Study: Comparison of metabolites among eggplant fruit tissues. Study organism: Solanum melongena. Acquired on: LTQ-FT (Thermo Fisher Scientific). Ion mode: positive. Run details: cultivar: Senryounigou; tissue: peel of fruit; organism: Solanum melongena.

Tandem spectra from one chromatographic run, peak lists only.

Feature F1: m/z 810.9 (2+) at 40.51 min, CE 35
308.3(33) / 666.2(165) / 679.8(364) / 680.6(281) / 681.6(68) / 722.7(223) / 727.7(54) / 736.7(1000) / 737.6(176) / 788.2(166) / 789.0(44) / 793.1(90) / 994.6(51) / 1065.6(105) / 1066.6(53) / 1067.6(35) / 1164.6(175) / 1165.6(123) / 1166.6(48) / 1221.6(81) / 1222.7(63)

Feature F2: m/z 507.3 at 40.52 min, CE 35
170.2(151) / 261.4(31) / 335.3(1000) / 337.3(125) / 415.2(81) / 471.3(104) / 488.7(144) / 489.4(99)

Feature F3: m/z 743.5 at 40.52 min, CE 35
311.5(40) / 316.7(56) / 317.4(32) / 335.4(41) / 373.5(45) / 374.4(147) / 391.0(41) / 415.3(57) / 460.4(31) / 465.3(41) / 571.6(1000) / 597.9(31) / 599.5(208) / 601.5(956) / 602.5(614) / 603.7(120) / 607.4(148) / 608.5(84) / 627.7(41) / 629.4(395) / 630.4(203) / 647.2(30) / 680.1(40) / 684.2(49) / 688.5(51) / 693.7(65) / 724.5(148) / 725.4(167)

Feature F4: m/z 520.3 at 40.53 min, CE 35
184.1(1000) / 185.2(46) / 502.4(481) / 503.3(120)

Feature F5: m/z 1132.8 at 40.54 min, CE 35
665.2(46) / 1043.5(37) / 1101.6(1000)

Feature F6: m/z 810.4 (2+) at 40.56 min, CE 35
308.3(45) / 439.3(45) / 538.4(40) / 665.9(156) / 666.6(179) / 671.2(54) / 680.1(1000) / 681.1(198) / 722.6(275) / 723.8(36) / 727.6(70) / 728.3(82) / 736.3(914) / 737.1(799) / 738.0(72) / 780.6(44) / 788.2(200) / 789.0(35) / 793.4(146) / 994.6(54) / 1065.5(128) / 1066.6(48) / 1164.6(271) / 1165.5(179) / 1166.7(43) / 1221.7(129) / 1222.8(83) / 1223.8(31)

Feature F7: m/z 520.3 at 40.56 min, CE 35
184.2(1000) / 185.1(41) / 502.4(449) / 503.4(90)

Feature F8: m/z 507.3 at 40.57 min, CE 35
170.2(159) / 243.4(44) / 261.3(34) / 335.3(1000) / 336.4(32) / 337.4(69) / 415.3(95) / 471.2(96) / 488.3(35) / 489.2(126)

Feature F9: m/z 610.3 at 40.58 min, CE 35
195.2(157) / 224.1(34) / 236.3(76) / 365.2(126) / 366.3(71) / 368.3(73) / 395.4(49) / 397.3(1000) / 398.3(210) / 399.4(40) / 436.3(83) / 448.3(963) / 449.3(232) / 577.3(263) / 578.5(88) / 592.4(34)

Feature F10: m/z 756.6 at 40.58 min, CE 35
299.5(178) / 337.5(169) / 463.4(128) / 500.4(347) / 549.5(140) / 555.3(174) / 557.2(133) / 573.6(504) / 574.6(173) / 594.5(248) / 597.1(277) / 597.8(216) / 599.2(499) / 613.6(372) / 614.5(269) / 626.6(302) / 629.3(316) / 631.5(260) / 644.8(248) / 645.6(719) / 710.1(598) / 711.1(1000) / 711.8(426) / 721.5(131) / 725.2(305) / 737.3(408) / 738.5(188) / 739.8(164)

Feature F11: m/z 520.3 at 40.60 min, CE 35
184.2(1000) / 185.2(46) / 502.4(457) / 503.5(120)

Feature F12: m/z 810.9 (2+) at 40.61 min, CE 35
308.4(37) / 666.2(269) / 666.9(68) / 671.0(34) / 680.1(776) / 680.9(151) / 722.6(139) / 723.7(59) / 727.6(69) / 728.5(41) / 736.5(1000) / 737.1(704) / 738.0(102) / 788.2(247) / 788.9(63) / 792.8(54) / 793.7(94) / 794.9(35) / 994.6(47) / 1065.5(83) / 1066.6(83) / 1164.6(220) / 1165.6(197) / 1166.7(48) / 1221.6(101) / 1222.7(99)

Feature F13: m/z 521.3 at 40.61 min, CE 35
184.2(1000) / 185.2(58) / 502.4(517) / 503.4(120)

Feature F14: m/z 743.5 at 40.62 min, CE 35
306.5(42) / 311.3(57) / 335.2(104) / 355.5(36) / 373.3(65) / 374.4(42) / 515.5(74) / 553.5(41) / 571.5(915) / 587.5(42) / 599.5(103) / 600.9(331) / 601.6(1000) / 602.5(332) / 603.6(108) / 607.4(58) / 608.5(37) / 609.6(42) / 628.8(55) / 629.6(179) / 630.5(98) / 656.0(87) / 687.7(53) / 693.4(99) / 694.4(38) / 707.3(36) / 724.2(120) / 725.3(155)

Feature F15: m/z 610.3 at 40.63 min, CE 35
195.1(162) / 224.1(31) / 236.3(73) / 365.1(131) / 366.4(39) / 368.3(132) / 395.2(33) / 397.3(1000) / 398.3(232) / 399.4(33) / 436.2(149) / 448.3(930) / 449.3(210) / 450.3(31) / 577.4(235) / 578.3(72) / 579.4(32)

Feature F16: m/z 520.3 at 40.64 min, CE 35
184.1(1000) / 185.3(44) / 502.4(405) / 503.5(83)

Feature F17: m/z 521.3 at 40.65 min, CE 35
184.1(1000) / 185.2(50) / 502.4(494) / 503.4(122)

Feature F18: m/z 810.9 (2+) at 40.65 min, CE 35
308.3(61) / 538.3(44) / 666.1(287) / 666.9(44) / 671.8(39) / 680.1(1000) / 681.2(161) / 722.6(264) / 723.4(41) / 724.2(36) / 727.7(83) / 728.5(44) / 736.4(809) / 737.1(998) / 738.3(82) / 780.7(36) / 787.9(181) / 788.6(122) / 793.4(188) / 994.6(63) / 1065.5(160) / 1066.6(51) / 1164.6(256) / 1165.6(202) / 1166.6(59) / 1221.6(126) / 1222.6(88) / 1223.7(38)

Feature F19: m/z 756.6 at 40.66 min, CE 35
301.1(361) / 306.5(432) / 313.5(227) / 407.8(190) / 450.4(218) / 478.6(255) / 481.5(367) / 497.5(254) / 500.4(266) / 502.0(454) / 522.9(374) / 529.1(729) / 554.4(316) / 573.7(240) / 577.0(186) / 597.6(905) / 609.5(283) / 613.6(1000) / 623.7(232) / 644.8(394) / 645.8(926) / 688.6(319) / 703.7(203) / 718.7(460) / 720.4(214) / 723.6(490) / 737.5(728) / 738.8(499)

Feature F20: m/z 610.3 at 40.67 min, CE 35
174.2(37) / 195.2(152) / 236.3(81) / 336.3(38) / 365.3(116) / 368.3(150) / 395.5(33) / 397.2(1000) / 398.3(286) / 399.4(38) / 434.4(40) / 436.3(116) / 448.3(992) / 449.3(230) / 450.3(47) / 577.3(250) / 578.3(65) / 591.4(36)

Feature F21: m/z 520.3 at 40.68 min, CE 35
184.1(1000) / 185.2(48) / 502.4(419) / 503.4(124)

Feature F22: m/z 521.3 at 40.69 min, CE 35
184.1(1000) / 185.2(54) / 502.4(504) / 503.4(121)

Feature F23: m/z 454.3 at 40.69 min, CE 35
313.4(756) / 314.4(59) / 393.2(59) / 436.2(1000) / 437.2(87)

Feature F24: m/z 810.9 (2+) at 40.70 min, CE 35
308.3(41) / 439.2(34) / 666.1(254) / 667.0(61) / 667.6(30) / 680.1(858) / 681.2(204) / 722.6(205) / 723.5(65) / 727.8(98) / 728.8(37) / 736.4(1000) / 737.1(871) / 738.0(44) / 787.8(117) / 788.6(93) / 793.3(120) / 794.1(54) / 994.5(64) / 1065.5(125) / 1066.7(101) / 1067.8(30) / 1136.6(38) / 1164.6(231) / 1165.6(154) / 1166.8(54) / 1221.6(137) / 1222.7(58)

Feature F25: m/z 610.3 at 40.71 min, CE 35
195.2(130) / 236.3(82) / 364.6(35) / 365.3(103) / 366.4(45) / 368.3(73) / 397.2(1000) / 398.3(233) / 399.4(32) / 436.2(119) / 448.3(905) / 449.2(173) / 450.4(44) / 577.3(203) / 578.4(73) / 592.4(37)

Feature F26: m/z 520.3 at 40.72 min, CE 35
184.2(1000) / 185.2(45) / 502.4(469) / 503.5(104)

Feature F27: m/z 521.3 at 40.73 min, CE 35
184.1(1000) / 185.1(65) / 502.4(493) / 503.4(122)

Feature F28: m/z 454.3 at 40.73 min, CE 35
313.4(793) / 314.4(64) / 393.2(53) / 436.2(1000) / 437.2(51)

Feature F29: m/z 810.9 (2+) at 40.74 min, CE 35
308.3(33) / 456.3(34) / 666.2(246) / 667.2(31) / 680.1(686) / 681.0(192) / 722.7(141) / 723.6(71) / 727.6(53) / 736.6(1000) / 737.5(218) / 788.2(187) / 789.1(77) / 792.9(32) / 793.8(66) / 994.6(50) / 1065.5(82) / 1066.6(49) / 1164.6(210) / 1165.7(174) / 1166.7(65) / 1221.7(118) / 1222.7(67) / 1223.8(33)

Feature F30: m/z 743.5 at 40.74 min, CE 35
308.6(94) / 317.5(67) / 335.5(71) / 373.5(127) / 374.4(63) / 484.0(61) / 485.5(48) / 571.5(943) / 572.6(101) / 598.8(40) / 599.5(211) / 600.5(105) / 601.5(1000) / 602.5(353) / 603.6(133) / 607.4(93) / 608.3(84) / 609.2(52) / 629.5(188) / 630.5(233) / 631.5(78) / 656.3(58) / 657.4(36) / 666.7(43) / 684.4(46) / 693.5(50) / 724.5(38) / 725.3(257)

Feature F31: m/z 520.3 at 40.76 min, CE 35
184.2(1000) / 185.3(48) / 502.5(477) / 503.4(130)

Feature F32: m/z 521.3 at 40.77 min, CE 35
184.1(1000) / 185.1(51) / 502.4(438) / 503.3(89)

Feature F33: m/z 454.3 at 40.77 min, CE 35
313.3(764) / 314.4(88) / 393.1(45) / 436.2(1000) / 437.2(82)

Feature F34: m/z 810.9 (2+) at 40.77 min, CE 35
308.3(33) / 456.3(47) / 533.4(61) / 666.1(367) / 667.2(44) / 680.1(1000) / 681.1(242) / 722.7(226) / 723.5(45) / 727.8(85) / 728.5(41) / 736.4(809) / 737.1(920) / 738.1(53) / 788.2(270) / 789.2(94) / 793.4(114) / 794.4(69) / 994.5(78) / 995.6(76) / 1065.6(120) / 1066.6(110) / 1164.5(303) / 1165.7(214) / 1166.8(67) / 1221.7(183) / 1222.7(95) / 1223.7(46)

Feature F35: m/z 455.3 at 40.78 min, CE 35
313.4(625) / 314.4(133) / 393.2(37) / 436.2(1000) / 437.3(212)

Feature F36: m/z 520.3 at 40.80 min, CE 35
184.1(1000) / 185.1(43) / 502.5(444) / 503.5(103)

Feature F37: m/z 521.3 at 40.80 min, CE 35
184.2(1000) / 185.1(61) / 502.4(457) / 503.5(113)

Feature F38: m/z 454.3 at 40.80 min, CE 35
313.4(829) / 314.4(77) / 393.2(49) / 436.2(1000) / 437.2(81)

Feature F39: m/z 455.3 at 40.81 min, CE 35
313.3(609) / 314.3(142) / 393.2(32) / 436.2(1000) / 437.3(193)

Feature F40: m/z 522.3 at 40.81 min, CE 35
184.1(1000) / 185.1(67) / 502.4(534) / 503.4(174)

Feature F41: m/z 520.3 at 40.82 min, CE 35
184.1(1000) / 185.2(34) / 502.4(463) / 503.5(96)

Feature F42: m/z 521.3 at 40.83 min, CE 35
184.1(1000) / 185.2(52) / 502.4(545) / 503.3(122)

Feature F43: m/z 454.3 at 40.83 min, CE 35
313.4(810) / 314.5(97) / 393.2(47) / 436.2(1000) / 437.3(89)

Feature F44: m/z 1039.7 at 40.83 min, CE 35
502.4(517) / 503.4(68) / 520.3(1000) / 521.3(131) / 534.3(44) / 703.3(79) / 811.1(458)

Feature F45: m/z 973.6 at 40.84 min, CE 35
454.3(39) / 502.4(150) / 520.4(1000)

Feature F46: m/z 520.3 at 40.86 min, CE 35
184.1(1000) / 185.2(34) / 502.4(463) / 503.5(101)

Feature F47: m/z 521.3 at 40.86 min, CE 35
184.2(1000) / 185.2(62) / 502.4(557) / 503.4(136)

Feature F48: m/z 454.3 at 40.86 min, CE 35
313.3(752) / 314.5(69) / 393.2(61) / 436.2(1000) / 437.2(91)

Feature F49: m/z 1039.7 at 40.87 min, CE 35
502.4(531) / 503.5(125) / 520.3(1000) / 521.3(156) / 534.3(52) / 644.9(41) / 703.4(101) / 704.5(49) / 810.9(190) / 811.6(195)

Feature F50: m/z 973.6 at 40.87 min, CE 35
502.4(175) / 520.4(1000)

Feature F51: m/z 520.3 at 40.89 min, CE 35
184.1(1000) / 185.2(39) / 502.4(492) / 503.6(101)
